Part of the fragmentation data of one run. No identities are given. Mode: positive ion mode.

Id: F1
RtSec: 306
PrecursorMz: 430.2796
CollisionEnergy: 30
Mz: [86.2331,88.1120,126.9364,281.3166]
I: [0.23,1.00,0.22,0.23]

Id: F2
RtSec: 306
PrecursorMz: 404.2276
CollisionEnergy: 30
Mz: [88.1121,102.1275,169.8763,221.7492]
I: [1.00,0.44,0.35,0.34]

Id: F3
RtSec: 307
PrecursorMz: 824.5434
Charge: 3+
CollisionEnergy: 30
Mz: [184.0732,824.5350]
I: [1.00,0.10]

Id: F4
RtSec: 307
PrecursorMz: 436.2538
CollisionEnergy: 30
Mz: [57.0699,71.0854,149.0231,167.0333]
I: [0.10,0.15,1.00,0.18]

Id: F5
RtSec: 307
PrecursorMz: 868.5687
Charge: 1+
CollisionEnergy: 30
Mz: [184.0732]
I: [1.00]

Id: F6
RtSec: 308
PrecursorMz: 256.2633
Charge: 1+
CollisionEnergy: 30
Mz: [68.8065,69.4779,82.8273,111.0439,121.2627,150.4173,152.4453,166.3464,256.2634]
I: [0.17,0.15,0.14,0.18,0.15,0.14,0.17,0.15,1.00]

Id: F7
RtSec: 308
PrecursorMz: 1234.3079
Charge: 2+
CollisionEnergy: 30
Mz: [184.1694,202.1085,285.1823,302.1969,385.2690,467.3552,485.2840,668.4496,942.6360,1042.6664,1084.2463,1184.7576,1234.3110,1435.9304,1718.1051,2002.2307,2284.5261,2285.3687]
I: [0.46,0.15,0.25,0.11,0.33,0.14,0.10,0.16,0.11,0.15,0.14,0.10,1.00,0.13,0.11,0.16,0.12,0.12]

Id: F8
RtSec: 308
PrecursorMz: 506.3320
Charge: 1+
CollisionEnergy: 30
Mz: [88.1121,97.0649,123.0804,490.4068]
I: [1.00,0.97,0.57,0.47]

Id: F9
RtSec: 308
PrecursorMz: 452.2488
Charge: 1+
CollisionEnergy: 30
Mz: [51.2435,89.0595,191.7443,239.1472]
I: [0.66,1.00,0.67,0.97]

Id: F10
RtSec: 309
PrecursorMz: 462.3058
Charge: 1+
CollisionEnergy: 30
Mz: [59.0602,78.9481,88.1118,97.0643,102.1278,113.0589,115.0754,154.0342,403.2211]
I: [0.49,0.42,1.00,0.70,0.62,0.51,0.60,0.44,0.49]

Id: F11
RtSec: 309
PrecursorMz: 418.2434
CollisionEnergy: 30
Mz: [74.0963,85.0570,88.1119,99.0437,149.8142,180.1016,214.0435,214.1588,220.8597,293.0596]
I: [0.55,0.40,1.00,0.42,0.39,0.71,0.52,0.42,0.39,0.41]

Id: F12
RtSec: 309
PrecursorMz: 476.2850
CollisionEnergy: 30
Mz: [59.0603,82.8883,88.1118,92.9776,140.0490,211.9438,216.1043,437.9696]
I: [0.66,0.45,1.00,0.39,0.33,0.31,0.33,0.38]

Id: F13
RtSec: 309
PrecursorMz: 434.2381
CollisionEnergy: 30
Mz: [74.0961,88.1119,137.1311,149.0230,298.8975]
I: [0.67,1.00,0.38,0.46,0.32]

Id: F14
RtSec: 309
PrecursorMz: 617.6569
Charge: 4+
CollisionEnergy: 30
Mz: [184.1696,202.1079,284.1859,334.7295,335.2310,375.7681,476.3183,485.2859,506.6653,507.0013,568.3626,585.3752,617.6583,668.4302,717.9647,762.4946,868.5593,2299.6992]
I: [0.20,0.43,0.15,0.38,0.15,0.15,0.42,0.20,0.40,0.28,0.21,0.30,1.00,0.15,0.23,0.16,0.23,0.17]

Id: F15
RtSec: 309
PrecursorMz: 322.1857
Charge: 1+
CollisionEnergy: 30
Mz: [57.4873,59.3022,147.4461]
I: [0.80,1.00,0.78]

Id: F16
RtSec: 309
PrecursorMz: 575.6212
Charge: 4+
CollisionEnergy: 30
Mz: [202.1072,216.1236,284.6826,285.1859,334.7315,471.1553,485.2845,521.8435,522.0873,545.0200,567.3674,575.6204,706.1164,1500.6469,1856.9998,2170.1489]
I: [0.42,0.30,0.24,0.14,0.39,0.15,0.23,0.25,0.17,0.16,0.22,1.00,0.16,0.16,0.14,0.19]

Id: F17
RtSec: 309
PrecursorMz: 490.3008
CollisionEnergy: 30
Mz: [66.9045,80.4877,85.4595,88.1119,100.1119,129.7506,131.5238,154.2397,209.4758,213.5037]
I: [0.26,0.29,0.25,1.00,0.40,0.35,0.28,0.35,0.28,0.31]

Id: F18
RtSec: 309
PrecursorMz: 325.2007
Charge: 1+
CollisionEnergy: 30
Mz: [50.2502,66.3203,81.6544,83.2353,85.0875,90.8304,92.7386,143.2753,173.0719,234.3563]
I: [0.73,0.65,0.89,0.81,0.84,0.77,0.75,0.84,1.00,0.78]

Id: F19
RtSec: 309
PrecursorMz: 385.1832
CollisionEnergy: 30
Mz: [97.0650,109.0648,123.0418,123.0799]
I: [0.63,0.95,1.00,0.52]

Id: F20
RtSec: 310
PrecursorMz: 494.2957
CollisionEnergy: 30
Mz: [102.0913,102.1278,109.1012,123.1165,202.1077,221.9171,235.8474,361.3310]
I: [0.92,1.00,0.58,0.99,0.88,0.54,0.55,0.50]

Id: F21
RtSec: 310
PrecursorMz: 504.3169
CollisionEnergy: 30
Mz: [75.9009,88.1119,135.1655,461.3023,476.8148]
I: [0.38,1.00,0.40,0.69,0.41]

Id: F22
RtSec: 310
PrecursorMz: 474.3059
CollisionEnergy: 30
Mz: [74.0967,88.0585,88.1117,312.6695,404.6812]
I: [0.28,0.30,1.00,0.27,0.43]

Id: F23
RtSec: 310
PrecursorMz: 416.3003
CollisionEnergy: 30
Mz: [52.9093,76.6591,88.1122,119.0857,131.7941,315.4019]
I: [0.38,0.34,1.00,0.52,0.46,0.33]

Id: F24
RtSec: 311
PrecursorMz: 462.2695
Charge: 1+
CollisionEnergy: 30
Mz: [88.1119,89.1122,97.0645,102.1274]
I: [1.00,0.42,0.53,0.73]

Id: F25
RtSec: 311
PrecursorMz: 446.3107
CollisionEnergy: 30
Mz: [59.0603,88.1119]
I: [0.25,1.00]

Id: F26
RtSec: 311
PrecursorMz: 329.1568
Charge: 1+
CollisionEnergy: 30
Mz: [50.0459,81.0679,106.1464,115.0743,126.8714,255.1228,329.1566]
I: [0.67,0.64,0.82,0.81,0.70,0.75,1.00]

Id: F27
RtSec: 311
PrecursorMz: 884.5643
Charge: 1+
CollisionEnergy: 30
Mz: [184.0732]
I: [1.00]

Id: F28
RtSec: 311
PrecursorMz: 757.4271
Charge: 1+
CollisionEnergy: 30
Mz: [119.0848,132.9384,184.0732,234.2917,427.7761]
I: [0.10,0.11,1.00,0.10,0.10]

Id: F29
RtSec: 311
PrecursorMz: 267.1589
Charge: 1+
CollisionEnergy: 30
Mz: [103.9144,129.1203,267.1562]
I: [0.81,1.00,0.94]

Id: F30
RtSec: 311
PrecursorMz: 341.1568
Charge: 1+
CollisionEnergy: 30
Mz: [68.4117,72.5634,77.6187,111.8746,209.0792,341.1537]
I: [0.73,0.63,0.67,0.81,0.81,1.00]

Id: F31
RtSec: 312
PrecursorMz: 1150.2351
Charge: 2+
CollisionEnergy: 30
Mz: [166.1589,202.1072,216.1228,284.1865,285.1806,298.2013,367.2578,385.2707,485.2849,499.3010,759.4971,768.4579,901.5895,999.6469,1150.2395,1719.1030,2002.2673,2116.3132]
I: [0.12,0.12,0.30,0.05,0.10,0.07,0.05,0.10,0.05,0.09,0.05,0.05,0.05,0.06,1.00,0.05,0.06,0.05]

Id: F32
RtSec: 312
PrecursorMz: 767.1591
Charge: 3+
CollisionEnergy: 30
Mz: [166.1584,184.0727,202.1071,216.1227,284.1852,285.1823,375.7663,476.3182,485.2861,533.3318,617.9056,628.7502,695.4570,695.7808,767.1586,1001.1394,1001.6376,1058.6573]
I: [0.08,0.12,0.22,0.41,0.09,0.09,0.06,0.14,0.11,0.08,0.07,0.06,0.07,0.08,1.00,0.07,0.12,0.09]

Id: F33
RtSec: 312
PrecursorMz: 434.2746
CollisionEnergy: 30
Mz: [59.0604,75.0936,88.1118,99.0436,246.1909]
I: [0.57,0.36,1.00,0.44,0.43]

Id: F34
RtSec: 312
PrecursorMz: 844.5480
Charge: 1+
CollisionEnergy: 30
Mz: [184.0731]
I: [1.00]

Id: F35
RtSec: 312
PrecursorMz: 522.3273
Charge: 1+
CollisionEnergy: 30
Mz: [59.0603,88.1120,97.0649,182.1260]
I: [0.49,1.00,0.62,0.57]

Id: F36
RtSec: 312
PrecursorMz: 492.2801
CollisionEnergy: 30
Mz: [59.0603,82.0992,88.1120,102.1274]
I: [0.07,0.06,0.14,1.00]

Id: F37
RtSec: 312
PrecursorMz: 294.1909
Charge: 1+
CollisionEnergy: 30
Mz: [52.7944,84.5278,123.0807,154.4036]
I: [1.00,0.85,0.92,0.82]

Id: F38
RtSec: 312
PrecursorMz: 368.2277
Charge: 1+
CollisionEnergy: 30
Mz: [52.9994,56.3030,60.1608,63.5048,78.5980]
I: [1.00,0.94,0.96,0.90,0.94]

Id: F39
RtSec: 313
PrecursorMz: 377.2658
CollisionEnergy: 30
Mz: [59.0604,88.1121,123.0809,248.2749,265.1412,377.2663]
I: [0.45,0.18,0.17,0.16,0.37,1.00]

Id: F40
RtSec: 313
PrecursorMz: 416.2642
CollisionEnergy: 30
Mz: [59.0603,88.1117,335.9825,348.0075,402.7661]
I: [0.35,1.00,0.35,0.33,0.33]

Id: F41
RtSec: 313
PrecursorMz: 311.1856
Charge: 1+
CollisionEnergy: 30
Mz: [63.2933,65.6799,109.1014,123.0802,156.4668,215.5412]
I: [0.74,0.74,1.00,0.84,0.71,0.64]

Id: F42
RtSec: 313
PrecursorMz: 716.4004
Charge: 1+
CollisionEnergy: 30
Mz: [111.0437,119.0854,133.0646,184.0730,303.1802]
I: [0.04,1.00,0.06,0.05,0.06]

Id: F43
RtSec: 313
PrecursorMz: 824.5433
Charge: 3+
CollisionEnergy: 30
Mz: [184.0731,184.1700,202.1077,284.1856,285.1830,517.8565,618.4109,618.9059,723.4806,790.5278,824.5366,1143.7283,1144.2318,1152.7343]
I: [1.00,0.06,0.07,0.06,0.05,0.05,0.04,0.05,0.04,0.06,0.20,0.09,0.04,0.04]

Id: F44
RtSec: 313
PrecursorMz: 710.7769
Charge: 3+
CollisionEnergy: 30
Mz: [184.0730,202.1075,216.1230,284.1853,284.6846,285.1837,391.7437,426.2720,485.2863,572.0406,639.0754,639.4042,639.7414,699.4111,710.7770,768.4612,916.5599,982.5788]
I: [0.49,0.38,1.00,0.20,0.20,0.21,0.28,0.18,0.22,0.18,0.20,0.33,0.21,0.19,1.00,0.22,0.21,0.22]

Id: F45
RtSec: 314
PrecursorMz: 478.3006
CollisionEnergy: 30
Mz: [88.1118]
I: [1.00]

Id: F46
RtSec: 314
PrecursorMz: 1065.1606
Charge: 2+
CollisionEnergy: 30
Mz: [166.1597,202.1069,216.1227,284.1854,285.1825,298.2014,485.2877,499.3033,533.3341,581.3792,674.9224,782.4753,817.0151,858.0522,958.5984,1065.1718,1066.6663,1832.1241]
I: [0.27,0.29,1.00,0.17,0.32,0.41,0.18,0.25,0.20,0.19,0.18,0.17,0.19,0.19,0.21,0.74,0.17,0.15]

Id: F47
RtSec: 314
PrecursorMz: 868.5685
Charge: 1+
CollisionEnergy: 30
Mz: [184.0731,868.5610]
I: [1.00,0.09]

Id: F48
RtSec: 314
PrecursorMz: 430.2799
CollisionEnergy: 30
Mz: [55.4916,61.9533,77.7835,88.1120,102.1269,138.3735]
I: [0.27,0.24,0.28,1.00,0.27,0.26]

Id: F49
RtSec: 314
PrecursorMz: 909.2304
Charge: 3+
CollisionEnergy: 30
Mz: [202.1069,216.1229,265.4507,285.1844,385.2723,476.3152,590.7949,618.4058,809.1663,837.8630,838.1860,838.5188,909.2348,1272.7487,2551.4639]
I: [0.63,0.84,0.19,0.33,0.21,0.21,0.16,0.22,0.38,0.26,0.29,0.33,1.00,0.27,0.21]

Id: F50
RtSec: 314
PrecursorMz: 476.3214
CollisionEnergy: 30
Mz: [59.0604,74.0967,88.1118,130.8906,158.0781,200.1447,437.9213]
I: [0.55,0.52,1.00,0.44,0.47,0.43,0.54]

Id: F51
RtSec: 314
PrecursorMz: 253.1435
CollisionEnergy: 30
Mz: [55.8665,58.3269,58.8080,136.8902,200.5975,253.1414]
I: [0.71,0.68,0.76,0.67,0.69,1.00]

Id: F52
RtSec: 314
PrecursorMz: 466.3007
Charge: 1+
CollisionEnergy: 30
Mz: [88.1119,100.9276,301.0992,454.8818]
I: [1.00,0.75,0.86,0.82]

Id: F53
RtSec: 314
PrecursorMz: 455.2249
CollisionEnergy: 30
Mz: [57.0698,59.0603,326.2974,381.2117,399.2188,447.7701]
I: [0.91,0.69,0.66,0.65,1.00,0.68]

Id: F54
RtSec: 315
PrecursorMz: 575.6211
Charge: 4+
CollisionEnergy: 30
Mz: [202.1073,216.1240,284.1856,284.6836,285.1822,334.7276,367.2613,391.7445,426.2748,476.3205,485.2886,521.8423,522.0922,522.3438,575.6205,585.3751,668.4339,718.4532]
I: [0.37,0.29,0.19,0.23,0.24,0.26,0.13,0.15,0.12,0.15,0.18,0.21,0.22,0.16,1.00,0.14,0.16,0.12]

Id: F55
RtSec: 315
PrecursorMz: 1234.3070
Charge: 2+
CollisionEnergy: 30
Mz: [184.1692,202.1079,285.1812,302.1987,385.2697,467.3446,668.4507,750.5216,768.4594,1043.6827,1084.2198,1084.7190,1184.7758,1234.3102,1235.8074,1435.9167,2002.2969,2285.4661]
I: [0.49,0.21,0.23,0.09,0.29,0.15,0.11,0.14,0.12,0.12,0.18,0.13,0.09,1.00,0.19,0.10,0.12,0.16]

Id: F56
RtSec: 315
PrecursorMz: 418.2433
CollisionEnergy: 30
Mz: [74.0681,88.1120,102.1273,162.1752]
I: [0.49,0.98,1.00,0.54]

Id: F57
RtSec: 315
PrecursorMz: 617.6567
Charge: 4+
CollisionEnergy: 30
Mz: [184.1692,202.1076,284.6851,334.7292,375.7669,426.2672,476.3156,476.8162,507.0006,542.6111,576.3715,585.3792,601.0623,617.6562,717.9600,718.4578,868.5604,1238.0754]
I: [0.24,0.33,0.24,0.38,0.27,0.18,0.37,0.21,0.20,0.17,0.15,0.20,0.20,1.00,0.15,0.27,0.24,0.17]

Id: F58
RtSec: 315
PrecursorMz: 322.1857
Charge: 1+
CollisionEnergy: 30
Mz: [76.7089,137.6237,210.9872]
I: [0.99,1.00,0.99]

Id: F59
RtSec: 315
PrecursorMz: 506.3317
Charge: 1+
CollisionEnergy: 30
Mz: [59.0602,88.1119,91.9517,141.1108]
I: [0.31,1.00,0.28,0.29]

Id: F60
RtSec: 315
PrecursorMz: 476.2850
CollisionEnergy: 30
Mz: [59.0602,59.9770,88.1120,93.9033,96.9165,102.1276]
I: [0.71,0.47,1.00,0.43,0.42,0.64]

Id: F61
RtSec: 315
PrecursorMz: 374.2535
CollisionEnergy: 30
Mz: [55.9945,88.1120,97.0646,111.0797,135.1164,169.0869,374.2484]
I: [0.05,0.16,0.07,0.06,0.06,0.07,1.00]

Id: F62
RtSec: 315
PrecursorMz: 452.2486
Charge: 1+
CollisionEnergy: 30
Mz: [105.9700,128.0706,238.1431]
I: [0.52,1.00,0.85]

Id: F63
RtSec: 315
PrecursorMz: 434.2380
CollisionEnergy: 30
Mz: [74.0962,88.1122,97.0646,149.0232,278.7789,328.8253]
I: [0.50,1.00,0.46,0.39,0.43,0.51]

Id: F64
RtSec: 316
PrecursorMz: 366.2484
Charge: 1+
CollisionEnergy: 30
Mz: [53.0761,65.7060,83.1840,94.4696]
I: [0.89,0.83,0.86,1.00]

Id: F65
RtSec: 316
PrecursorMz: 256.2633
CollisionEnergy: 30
Mz: [94.0758,111.0443,194.0087,256.2632]
I: [0.12,0.12,0.17,1.00]

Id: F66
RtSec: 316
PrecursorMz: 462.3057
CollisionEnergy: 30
Mz: [88.1118,97.0647,102.1275,131.8706,153.9993]
I: [1.00,0.66,0.80,0.46,0.50]

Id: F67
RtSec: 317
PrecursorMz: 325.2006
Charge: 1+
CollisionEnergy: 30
Mz: [64.8833,121.1006,123.0531]
I: [1.00,0.92,1.00]

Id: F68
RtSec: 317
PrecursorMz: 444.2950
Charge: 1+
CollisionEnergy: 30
Mz: [62.9353,74.0965,88.1120,93.0581]
I: [0.49,0.39,1.00,0.36]

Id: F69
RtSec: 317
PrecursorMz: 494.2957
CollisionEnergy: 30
Mz: [55.8936,59.0604,88.1119,97.0645,102.1274,109.0999,202.1072,356.2149]
I: [0.61,0.68,0.89,0.90,1.00,0.64,0.73,0.72]

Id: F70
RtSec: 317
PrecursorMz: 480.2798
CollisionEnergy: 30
Mz: [57.7447,62.5867,70.7357,74.1963,80.6507,80.7120,88.1119,95.0264,95.0858,186.4602]
I: [0.20,0.20,0.20,0.20,0.21,0.25,1.00,0.19,0.24,0.20]

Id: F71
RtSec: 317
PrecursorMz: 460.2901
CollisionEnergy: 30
Mz: [59.0601,88.1121,100.9740,119.0854,123.1164,156.1489,174.9190,316.7233]
I: [0.67,0.91,0.59,1.00,0.66,0.60,0.55,0.51]

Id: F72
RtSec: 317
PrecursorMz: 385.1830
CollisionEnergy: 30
Mz: [88.1117,97.0646,255.1174,307.0186]
I: [1.00,0.73,0.58,0.52]

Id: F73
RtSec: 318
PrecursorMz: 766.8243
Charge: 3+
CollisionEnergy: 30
Mz: [166.1593,184.0734,184.1699,202.1072,216.1230,284.1846,285.1808,325.7218,334.7303,476.3174,476.8168,485.2860,617.9114,628.7557,695.4534,695.7901,766.8254,768.4636]
I: [0.21,0.56,0.25,0.46,0.59,0.22,0.27,0.15,0.16,0.22,0.15,0.22,0.17,0.14,0.16,0.18,1.00,0.20]

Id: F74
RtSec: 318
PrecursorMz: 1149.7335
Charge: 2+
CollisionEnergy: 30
Mz: [166.1584,184.1694,202.1074,216.1223,284.1865,285.1808,298.2021,367.2599,385.2707,499.3019,568.3620,768.4661,800.5411,901.0786,999.6476,1043.1833,1149.7363,1833.1022]
I: [0.25,0.32,0.16,0.33,0.10,0.19,0.19,0.13,0.12,0.12,0.08,0.09,0.08,0.09,0.08,0.10,1.00,0.09]

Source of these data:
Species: Caenorhabditis elegans
Acquired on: Thermo Orbitrap ID-X Tribrid
Genotype: osm-8(dr170) mutant
Material: whole worms (day 1 adults)
Method: positive mode lipidomics, C18
Time: day 1 adult
Medium: NGM plates with OP50, 51 mM NaCl
Run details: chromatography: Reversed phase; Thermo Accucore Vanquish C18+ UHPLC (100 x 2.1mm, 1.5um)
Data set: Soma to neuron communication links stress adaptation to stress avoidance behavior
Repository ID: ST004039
